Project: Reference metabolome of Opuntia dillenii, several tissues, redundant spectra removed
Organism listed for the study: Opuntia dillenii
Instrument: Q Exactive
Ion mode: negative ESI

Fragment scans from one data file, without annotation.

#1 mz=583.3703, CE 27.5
59.0125 (36), 61.9870 (100), 71.0125 (17), 73.0280 (6), 85.0283 (8), 89.0232 (10), 101.0232 (12), 113.0232 (5), 150.0307 (5), 165.0546 (7), 195.0665 (4), 361.2962 (8), 523.3485 (66), 524.3531 (10)

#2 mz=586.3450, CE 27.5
59.0125 (4), 61.9870 (100)

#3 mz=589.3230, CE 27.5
75.0075 (100)

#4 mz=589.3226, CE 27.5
75.0074 (100), 78.9578 (3)

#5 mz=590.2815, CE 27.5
61.9870 (100)

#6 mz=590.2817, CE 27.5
61.9870 (100)

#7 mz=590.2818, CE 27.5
59.0125 (9), 61.9870 (85), 71.0125 (16), 75.0076 (41), 78.9577 (6), 85.0282 (12), 99.0074 (5), 113.0231 (14), 277.2170 (38), 279.2332 (8), 402.9259 (5), 527.2861 (100), 528.2892 (13), 574.2433 (6)

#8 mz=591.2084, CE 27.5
59.0125 (18), 71.0125 (6), 136.0156 (41), 137.0236 (5), 151.0030 (9), 151.0391 (54), 160.0398 (6), 166.0264 (23), 181.0499 (30), 357.0972 (11), 372.1216 (6), 387.1449 (100), 388.1488 (12), 531.3198 (8)

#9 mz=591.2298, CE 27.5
59.0126 (87), 71.0125 (58), 85.0285 (16), 89.0232 (49), 101.0233 (32), 113.0233 (25), 119.0340 (20), 161.1330 (19), 179.0553 (15), 187.1121 (27), 205.1229 (35), 249.1132 (72), 411.1658 (17), 429.1766 (100)

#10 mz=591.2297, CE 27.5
59.0125 (100), 71.0126 (61), 89.0232 (65), 101.0232 (34), 113.0234 (28), 119.0339 (23), 161.1327 (18), 187.1122 (20), 205.1228 (62), 249.1129 (53), 411.1660 (18), 429.1761 (71), 531.2442 (27), 549.2545 (18)

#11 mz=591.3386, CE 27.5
59.0125 (100), 61.9872 (19), 69.9484 (12), 71.0125 (32), 78.9577 (28), 85.0283 (10), 89.0231 (11), 101.0231 (19), 113.0234 (17), 152.9951 (14), 255.2330 (21), 369.2286 (12), 487.3286 (34), 531.2841 (12)

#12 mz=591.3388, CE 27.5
59.0125 (100), 61.9870 (3), 71.0126 (22), 73.0281 (6), 83.0126 (3), 85.0282 (14), 89.0231 (4), 101.0232 (13), 113.0233 (12), 121.1015 (4), 161.0445 (6), 487.3275 (50), 488.3306 (10), 505.3385 (18)

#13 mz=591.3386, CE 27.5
59.0125 (100), 61.9869 (8), 71.0125 (23), 73.0282 (5), 83.0124 (5), 85.0283 (11), 89.0231 (8), 101.0233 (13), 113.0233 (16), 161.0438 (5), 487.3282 (35), 488.3326 (5), 505.3362 (7), 531.2786 (8)

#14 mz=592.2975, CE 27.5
61.9871 (43), 75.0076 (11), 78.9577 (14), 85.0283 (11), 96.9589 (100), 113.0233 (12), 121.0283 (8), 152.9950 (9), 279.2339 (43), 280.2354 (5), 297.8005 (6), 507.2702 (8), 529.3019 (59), 530.3028 (12)

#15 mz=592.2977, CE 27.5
61.9870 (100), 165.0180 (3)

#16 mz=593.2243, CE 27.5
59.0125 (12), 71.0125 (6), 175.0391 (12), 180.0420 (11), 189.0550 (8), 190.0627 (19), 191.0707 (13), 193.0500 (10), 194.0576 (6), 205.0864 (15), 208.0734 (9), 285.0402 (13), 359.1499 (100), 360.1532 (13)

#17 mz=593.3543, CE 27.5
59.0125 (100), 61.9870 (21), 71.0124 (20), 78.9578 (6), 85.0281 (7), 89.0232 (5), 101.0231 (13), 113.0233 (10), 152.9952 (5), 201.1486 (6), 255.2328 (8), 489.3430 (42), 490.3457 (12), 507.3545 (23)

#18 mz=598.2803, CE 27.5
58.0285 (7), 74.0234 (18), 99.0552 (15), 128.0343 (38), 143.0452 (56), 160.0065 (16), 177.0332 (6), 179.0455 (12), 210.0877 (10), 254.0781 (18), 272.0887 (29), 288.0658 (11), 306.0765 (100), 598.2805 (8)

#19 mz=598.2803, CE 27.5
58.0285 (12), 74.0234 (24), 86.0234 (12), 99.0551 (20), 128.0342 (65), 135.0553 (6), 143.0452 (78), 146.0448 (9), 179.0453 (19), 210.0877 (21), 254.0779 (48), 272.0887 (100), 273.0918 (7), 598.2800 (27)

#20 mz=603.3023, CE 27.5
60.9918 (7), 78.9578 (4), 87.0074 (6), 88.0028 (14), 88.9868 (44), 89.0232 (100)

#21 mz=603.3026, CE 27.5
59.0125 (4), 60.9918 (4), 87.0075 (5), 88.0029 (13), 88.9868 (24), 89.0232 (100)

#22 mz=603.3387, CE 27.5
59.0125 (100), 70.0243 (4), 289.1804 (3)

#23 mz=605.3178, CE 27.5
59.0125 (100), 61.9871 (6), 71.0125 (33), 73.0282 (12), 83.0127 (4), 85.0282 (19), 89.0231 (7), 101.0232 (18), 113.0231 (9), 161.0445 (4), 501.3061 (3), 519.3250 (4), 561.3276 (94), 562.3305 (19)

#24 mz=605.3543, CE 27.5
59.0125 (100), 61.9870 (6), 70.0602 (6), 78.9578 (4), 101.0225 (3), 163.1433 (3), 202.9530 (3), 221.9769 (3), 502.3904 (3)

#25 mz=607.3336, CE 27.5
59.0125 (100), 61.9870 (12), 71.0125 (38), 73.0282 (11), 85.0284 (14), 89.0232 (15), 101.0232 (20), 113.0233 (19), 241.0500 (16), 269.0457 (46), 299.0924 (54), 503.3228 (50), 521.3296 (16), 547.2804 (10)

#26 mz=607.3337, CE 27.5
59.0125 (100), 61.9871 (10), 71.0125 (39), 71.0270 (10), 73.0283 (9), 85.0282 (23), 89.0231 (11), 101.0232 (20), 113.0232 (19), 284.0328 (9), 299.0561 (14), 503.3236 (99), 504.3251 (16), 521.3322 (29)

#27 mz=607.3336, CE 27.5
59.0125 (100), 71.0125 (41), 73.0283 (12), 85.0282 (24), 89.0232 (12), 101.0232 (23), 113.0232 (27), 129.0185 (7), 137.0965 (12), 161.0447 (12), 209.1180 (17), 503.3227 (94), 504.3252 (18), 521.3335 (32)

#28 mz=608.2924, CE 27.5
61.9870 (100), 80.9639 (3)

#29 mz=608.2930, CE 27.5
61.9870 (100), 78.9578 (10), 85.0284 (4), 464.2835 (5)

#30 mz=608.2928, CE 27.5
61.9871 (100)

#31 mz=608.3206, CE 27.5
60.9918 (15), 78.9578 (5), 85.0283 (4), 88.0028 (3), 88.9868 (100), 89.0232 (9), 277.2168 (6), 527.2875 (16)

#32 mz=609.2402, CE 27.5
59.0125 (70), 71.0125 (30), 73.0282 (8), 85.0282 (15), 89.0232 (13), 101.0232 (20), 113.0232 (10), 199.1334 (8), 343.1758 (9), 361.1867 (56), 362.1896 (6), 403.1971 (100), 404.2005 (11), 429.2126 (44)

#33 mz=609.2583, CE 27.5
61.9869 (3), 71.0126 (5), 78.9846 (5), 79.9561 (17), 80.9639 (56), 94.9796 (14), 122.9748 (4), 134.9745 (4), 148.9904 (4), 152.9850 (6), 164.9852 (8), 225.0071 (17), 299.0438 (3), 609.2585 (100)

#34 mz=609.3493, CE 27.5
59.0125 (81), 61.9870 (15), 71.0125 (44), 73.0282 (12), 75.0074 (10), 85.0282 (19), 89.0233 (15), 101.0230 (23), 113.0235 (15), 116.9275 (26), 361.2955 (8), 505.3379 (100), 506.3381 (9), 523.3476 (15)

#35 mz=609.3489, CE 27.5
57.0332 (4), 59.0125 (100), 71.0125 (30), 73.0282 (6), 85.0283 (16), 89.0231 (9), 95.0126 (5), 101.0232 (13), 113.0234 (22), 361.2949 (11), 505.3384 (90), 506.3425 (11), 523.3495 (19), 565.3579 (6)

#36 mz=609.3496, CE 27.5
59.0125 (100), 61.9871 (25), 71.0125 (40), 73.0281 (10), 85.0283 (18), 89.0231 (13), 101.0233 (22), 113.0235 (20), 361.1877 (19), 361.2962 (9), 505.3394 (47), 523.3489 (11), 565.2501 (85), 566.2531 (13)

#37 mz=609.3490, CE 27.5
59.0125 (100), 61.9869 (8), 71.0125 (39), 73.0282 (9), 85.0282 (17), 89.0232 (11), 99.0076 (5), 101.0232 (24), 113.0233 (19), 161.0441 (7), 361.2982 (7), 505.3379 (91), 506.3443 (14), 523.3481 (9)

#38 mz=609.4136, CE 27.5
61.9870 (6), 95.0491 (19), 121.1011 (17), 171.1019 (49), 172.1040 (5), 271.0256 (6), 275.2015 (63), 278.1134 (30), 293.2128 (100), 294.2166 (11), 315.1943 (49), 359.1848 (9), 449.2470 (5), 609.4151 (58)

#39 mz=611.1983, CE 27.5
59.0126 (100), 71.0126 (95), 89.0232 (78), 93.0334 (82), 101.0233 (60), 113.0234 (37), 119.0339 (37), 121.0287 (49), 125.0234 (43), 137.0235 (85), 221.0658 (27), 227.0707 (44), 323.0993 (44), 443.1206 (33)

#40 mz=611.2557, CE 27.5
59.0125 (58), 71.0126 (36), 85.0281 (8), 89.0231 (24), 99.0437 (16), 101.0232 (11), 113.0233 (12), 119.0338 (9), 207.1387 (31), 251.1287 (84), 252.1320 (8), 431.1924 (100), 432.1955 (10), 611.2550 (81)

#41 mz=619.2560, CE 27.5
416.1636 (12), 417.1695 (4), 459.1823 (100), 460.1869 (18), 473.1997 (13), 474.2038 (8), 503.1730 (4), 518.1956 (49), 519.1967 (12), 532.2089 (7), 533.2194 (99), 534.2239 (21), 587.2305 (7), 619.2563 (76)

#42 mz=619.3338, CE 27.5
59.0126 (15), 71.0126 (4), 89.0232 (5), 101.0234 (5), 125.0961 (4), 253.0925 (23), 291.1964 (5), 323.2231 (100), 324.2262 (12)

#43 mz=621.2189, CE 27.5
59.0125 (55), 71.0126 (26), 89.0230 (11), 101.0232 (14), 113.0235 (11), 151.0027 (22), 166.0263 (56), 181.0499 (71), 387.1083 (12), 417.1553 (100), 418.1586 (12), 561.2921 (27), 577.3240 (15), 579.3024 (21)

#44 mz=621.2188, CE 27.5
59.0125 (5), 109.0284 (3), 137.0235 (11), 151.0027 (21), 166.0263 (63), 167.0314 (6), 177.0182 (3), 181.0499 (87), 182.0530 (4), 335.1254 (5), 387.1087 (15), 402.1343 (7), 417.1555 (100), 418.1585 (17)

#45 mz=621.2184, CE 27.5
59.0125 (11), 71.0125 (5), 89.0232 (5), 101.0233 (4), 137.0233 (8), 149.0444 (5), 151.0027 (19), 166.0261 (52), 181.0498 (66), 335.1252 (4), 387.1081 (13), 402.1312 (5), 417.1549 (100), 418.1584 (16)

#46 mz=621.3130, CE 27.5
59.0125 (100), 71.0125 (57), 73.0282 (14), 85.0282 (28), 89.0232 (24), 101.0233 (32), 113.0234 (29), 166.0263 (11), 181.0499 (13), 417.1558 (20), 561.2914 (66), 562.2964 (12), 577.3225 (34), 579.3015 (51)

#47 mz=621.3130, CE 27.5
59.0125 (100), 61.9870 (11), 71.0125 (33), 73.0282 (12), 85.0283 (13), 89.0231 (14), 96.9589 (41), 101.0234 (23), 113.0232 (17), 175.0392 (14), 193.0501 (13), 517.3021 (13), 577.3224 (77), 578.3261 (15)

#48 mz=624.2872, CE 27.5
59.0124 (3), 61.9870 (100)

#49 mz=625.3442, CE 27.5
59.0125 (100), 71.0125 (50), 73.0283 (12), 85.0282 (18), 89.0232 (17), 101.0234 (30), 113.0235 (27), 301.1558 (10), 445.2447 (14), 505.3382 (73), 506.3420 (11), 521.3331 (95), 522.3389 (16), 523.3500 (18)

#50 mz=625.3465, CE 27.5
59.0125 (76), 71.0125 (36), 101.0232 (24), 113.0236 (23), 271.0247 (17), 299.0194 (17), 300.0239 (18), 301.0341 (22), 314.0425 (19), 315.0472 (22), 316.0502 (19), 521.3329 (100), 522.3408 (20), 539.3462 (19)

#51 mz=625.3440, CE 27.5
59.0125 (53), 71.0126 (27), 73.0283 (9), 85.0283 (13), 89.0231 (11), 101.0232 (16), 113.0234 (17), 149.0231 (7), 150.0314 (18), 165.0547 (14), 195.0658 (9), 521.3329 (100), 522.3372 (17), 539.3427 (11)

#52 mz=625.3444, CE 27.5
57.0331 (6), 59.0126 (51), 61.9870 (8), 71.0125 (29), 73.0282 (8), 85.0282 (9), 89.0231 (12), 101.0231 (18), 113.0232 (21), 377.2912 (6), 521.3331 (100), 522.3373 (16), 539.3451 (23), 581.3536 (13)

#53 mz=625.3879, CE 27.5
59.0124 (4), 61.9871 (4), 69.9590 (6), 121.1012 (18), 171.1020 (44), 231.2107 (4), 275.2018 (76), 276.2056 (8), 293.2126 (100), 294.2154 (9), 607.3699 (12), 625.3857 (7)

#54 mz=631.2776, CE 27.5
96.9588 (22), 120.0808 (51), 122.0600 (87), 251.1191 (36), 277.0986 (32), 291.1138 (43), 292.1215 (59), 293.1293 (41), 476.1810 (42), 477.1889 (26), 508.2083 (90), 581.2426 (27), 599.2509 (100), 631.2743 (52)

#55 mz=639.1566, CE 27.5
59.0125 (41), 71.0126 (23), 89.0231 (13), 101.0235 (15), 113.0233 (14), 271.0246 (12), 287.0192 (20), 299.0194 (12), 315.0140 (11), 315.0507 (14), 330.0368 (22), 331.0460 (27), 595.3299 (12), 639.1561 (100)

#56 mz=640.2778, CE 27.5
111.0555 (8), 146.0602 (33), 167.0817 (14), 187.0506 (22), 189.0660 (25), 211.0720 (32), 240.1139 (37), 266.1185 (51), 283.1453 (9), 411.1714 (11), 507.2400 (40), 525.2504 (100), 526.2535 (18), 640.2759 (47)

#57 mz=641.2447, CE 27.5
59.0125 (100), 61.9870 (9), 71.0125 (10), 89.0231 (4), 101.0232 (6), 113.0236 (4), 161.0232 (5), 161.0445 (4), 176.0469 (6), 179.0346 (10), 194.0579 (15), 209.0813 (77), 210.0842 (6), 419.1718 (7)

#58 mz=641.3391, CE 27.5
59.0126 (29), 61.9870 (6), 71.0126 (24), 73.0282 (5), 75.0076 (4), 83.0126 (4), 85.0282 (12), 89.0231 (11), 101.0233 (13), 113.0234 (9), 119.0338 (4), 537.3281 (100), 538.3316 (19), 555.3387 (4)

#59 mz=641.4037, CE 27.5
71.0125 (7), 97.0282 (4), 141.0908 (3), 165.0158 (5), 193.0840 (8), 209.0786 (4), 222.0868 (56), 223.0946 (32), 254.0764 (5), 261.1105 (4), 262.1180 (11), 309.2071 (10), 331.1891 (100), 332.1928 (11)

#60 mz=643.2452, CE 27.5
59.0125 (100), 71.0125 (67), 75.0075 (25), 89.0231 (62), 101.0232 (41), 113.0234 (31), 119.0340 (24), 177.1278 (32), 221.1174 (22), 269.1389 (38), 283.1190 (36), 449.2007 (18), 463.1834 (42), 643.2449 (27)
